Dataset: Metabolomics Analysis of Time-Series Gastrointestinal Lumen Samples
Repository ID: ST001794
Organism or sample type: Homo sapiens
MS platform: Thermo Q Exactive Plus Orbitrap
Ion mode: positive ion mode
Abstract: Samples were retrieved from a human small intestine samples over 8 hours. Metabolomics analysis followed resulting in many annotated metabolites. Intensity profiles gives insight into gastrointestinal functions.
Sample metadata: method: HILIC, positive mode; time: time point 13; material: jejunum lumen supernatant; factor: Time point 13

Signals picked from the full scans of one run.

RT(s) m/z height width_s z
3 100.076 1.0e7 1 -
4 88.076 3.3e6 17 -
5 74.096 3.1e6 3 -
5 158.027 7.2e6 3 -
8 83.060 5.7e6 4 -
8 74.096 3.1e6 6 -
9 83.060 5.6e6 2 -
9 83.060 5.7e6 2 -
12 83.060 5.7e6 2 -
12 100.076 1.0e7 18 1
14 83.060 5.4e6 2 -
16 83.060 5.5e6 2 -
17 158.027 7.3e6 16 -
19 83.060 5.6e6 3 -
20 122.097 9.4e6 2 1
23 83.060 5.7e6 5 -
24 88.076 3.3e6 39 -
27 83.060 5.6e6 3 -
31 83.060 5.9e6 4 -
31 158.027 6.9e6 7 -
34 83.060 5.6e6 4 -
37 100.076 1.0e7 14 1
39 83.061 5.6e6 4 -
42 158.027 6.9e6 7 -
47 83.060 5.6e6 6 -
48 158.027 6.7e6 4 -
49 83.061 5.6e6 3 -
50 158.027 6.7e6 6 -
52 83.061 5.6e6 3 -
55 83.061 5.4e6 2 -
56 536.166 1.1e7 2 1
56 663.455 1.1e7 2 1
56 708.513 8.5e6 2 1
56 680.481 7.1e6 2 1
58 158.027 6.3e6 11 -
61 265.105 3.6e6 2 1
62 338.342 2.0e7 2 1
62 158.154 2.6e7 1 1
62 226.181 1.2e7 2 1
62 247.227 7.7e6 2 1
62 228.196 5.6e6 2 1
62 431.385 4.7e6 2 1
62 264.254 4.7e6 2 1
62 244.191 3.5e6 2 1
63 585.271 4.3e6 3 1
65 354.101 4.8e6 2 1
66 331.130 1.4e7 3 1
67 315.135 1.1e7 3 1
67 207.160 7.4e6 3 1
67 83.061 5.3e6 9 -
67 163.133 3.5e6 2 1
68 228.196 9.2e6 2 1
72 336.076 5.7e6 2 1
72 251.186 3.8e6 3 1
72 341.281 2.3e7 2 1
72 135.102 6.0e6 1 1
73 111.092 1.0e7 2 -
73 172.134 5.5e6 2 1
76 195.088 2.5e7 2 1
77 204.145 6.0e6 3 1
77 193.144 3.0e6 2 1
77 158.027 7.2e6 21 -
80 88.076 4.8e6 5 -
81 96.045 8.4e6 2 1
81 226.054 7.1e6 2 1
81 83.061 5.1e6 7 -
82 144.066 6.8e6 2 1
82 248.023 7.3e6 2 1
82 265.050 3.1e6 2 1
83 152.071 7.4e6 2 1
83 110.060 4.4e6 2 1
84 289.249 4.3e6 2 1
85 244.191 1.5e7 2 1
85 226.181 1.1e7 2 1
86 114.092 1.0e7 2 1
88 434.076 1.0e7 2 1
88 230.176 3.1e6 2 1
90 232.028 1.6e8 2 1
90 249.055 4.0e7 2 1
90 152.071 2.5e7 2 1
92 96.045 1.3e7 1 1
92 170.118 7.0e6 2 1
92 188.129 3.8e6 2 -
92 233.187 3.2e6 2 -
93 83.061 5.7e6 12 -
96 100.076 1.5e7 102 1
99 195.123 3.6e7 3 1
99 212.150 3.9e6 3 1
102 158.027 6.5e6 17 -
102 262.039 4.3e6 4 1
102 239.149 3.1e6 3 1
103 232.028 2.6e7 3 1
103 151.097 1.7e7 2 1
103 168.123 6.7e6 2 1
103 152.071 3.9e6 3 1
103 196.155 3.5e6 2 1
103 249.055 6.9e6 4 1
107 181.072 1.3e7 2 1
107 123.056 4.1e6 2 1
108 151.097 4.4e6 6 -
